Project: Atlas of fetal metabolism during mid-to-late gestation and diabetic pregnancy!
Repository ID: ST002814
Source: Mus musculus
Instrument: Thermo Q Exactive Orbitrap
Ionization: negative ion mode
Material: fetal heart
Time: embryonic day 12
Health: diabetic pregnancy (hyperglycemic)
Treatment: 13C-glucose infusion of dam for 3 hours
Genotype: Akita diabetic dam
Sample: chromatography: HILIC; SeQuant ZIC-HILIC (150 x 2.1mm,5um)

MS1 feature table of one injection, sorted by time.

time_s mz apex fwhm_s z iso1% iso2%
617 77.0129 1.0e4 153 - - -
620 282.0816 2.0e5 13 - - -
620 610.1098 1.5e5 16 - - -
620 709.1126 1.4e5 27 1 29 17
620 182.9557 1.3e5 87 - - -
620 186.9633 9.9e4 23 - - -
620 201.1341 9.9e4 27 - - -
620 150.9606 8.4e4 23 - - -
620 144.9438 5.0e4 17 - - -
620 304.5514 4.9e4 20 - - -
620 736.2233 4.0e4 17 - - -
620 148.9530 4.0e4 13 - - -
620 554.1200 3.5e4 17 - - -
620 204.9972 3.2e4 20 - - -
620 128.9662 3.2e4 17 - - -
620 178.9815 3.1e4 13 - - -
620 184.9364 3.0e4 37 - - -
620 184.9852 2.8e4 24 - - -
620 298.9152 2.2e4 16 - - -
620 216.9327 1.9e4 33 - - -
620 148.9655 1.5e4 13 - - -
620 184.9254 1.3e4 96 - - -
620 168.9588 1.1e4 13 - - -
623 208.9358 1.8e5 17 - - -
623 261.0715 1.3e5 20 1 11 -
623 290.0538 9.9e4 17 - - -
623 88.9958 5.6e4 20 - - -
623 812.2107 3.5e4 13 - - -
623 230.9178 3.2e4 20 - - -
623 198.0029 1.9e4 27 - - -
623 252.8998 1.6e4 17 - - -
623 276.9869 1.3e4 17 - - -
623 234.1567 1.2e4 350 - - -
623 773.1942 1.1e4 13 - - -
623 120.0438 1.0e4 61 - - -
627 166.9734 1.5e5 13 - - -
627 201.0389 6.1e4 33 - - -
627 234.0029 5.9e4 20 - - -
627 94.9914 4.8e4 91 - - -
627 169.9836 4.7e4 13 - - -
627 88.9775 4.6e4 23 - - -
627 182.9976 3.0e4 44 - - -
627 184.9680 2.7e4 44 - - -
627 96.9614 2.3e4 17 - - -
627 222.0140 1.4e4 14 - - -
627 163.0749 1.2e4 480 - - -
630 298.0258 2.5e5 14 - - -
630 98.9542 2.1e5 20 - - -
630 308.0465 1.5e5 24 - - -
630 196.9216 1.4e5 14 - - -
630 174.9357 1.1e5 17 - - -
630 136.9508 5.5e4 17 - - -
630 247.0558 5.2e4 20 - - -
630 320.0073 4.6e4 17 - - -
630 246.0606 4.5e4 20 - - -
630 314.8753 4.3e4 14 - - -
630 336.8570 4.3e4 17 - - -
630 395.0857 4.1e4 20 - - -
630 341.9891 3.8e4 17 - - -
630 180.9798 3.8e4 23 - - -
630 218.9035 3.7e4 17 - - -
630 232.8818 3.7e4 17 - - -
630 97.9578 3.4e4 14 - - -
630 134.9142 3.3e4 27 - - -
630 196.9299 3.2e4 10 - - -
630 222.0401 3.1e4 21 - - -
630 270.9240 3.0e4 13 - - -
630 406.0129 2.8e4 14 - - -
630 411.1454 2.5e4 20 - - -
630 387.1398 2.2e4 17 - - -
630 427.9938 2.2e4 17 - - -
630 254.8552 1.9e4 17 - - -
630 171.9089 1.8e4 20 - - -
630 284.0408 1.8e4 17 - - -
630 303.1580 1.7e4 14 - - -
633 155.0080 1.3e5 21 1 8 -
633 203.0545 1.1e5 21 - - -
633 254.9898 7.5e4 17 - - -
633 152.9159 6.8e4 24 - - -
633 238.8901 6.2e4 17 - - -
633 260.8720 4.5e4 21 - - -
633 180.9410 4.1e4 24 - - -
633 136.9382 3.6e4 24 - - -
633 166.9968 3.3e4 13 - - -
633 174.9068 2.9e4 24 - - -
633 96.9695 2.4e4 14 - - -
633 202.9226 2.1e4 21 - - -
633 120.9361 2.1e4 21 - - -
633 254.8643 1.6e4 14 - - -
633 320.0169 1.5e4 24 - - -
633 261.0100 1.4e4 14 - - -
633 233.0653 1.4e4 27 - - -
633 336.8669 1.3e4 14 - - -
633 310.0424 1.3e4 13 - - -
633 433.1271 1.1e4 17 - - -
637 158.9328 1.8e5 24 - - -
637 224.9049 7.0e4 24 - - -
637 224.0185 5.3e4 21 - - -
637 216.9172 4.8e4 27 - - -
637 158.0078 4.7e4 17 - - -
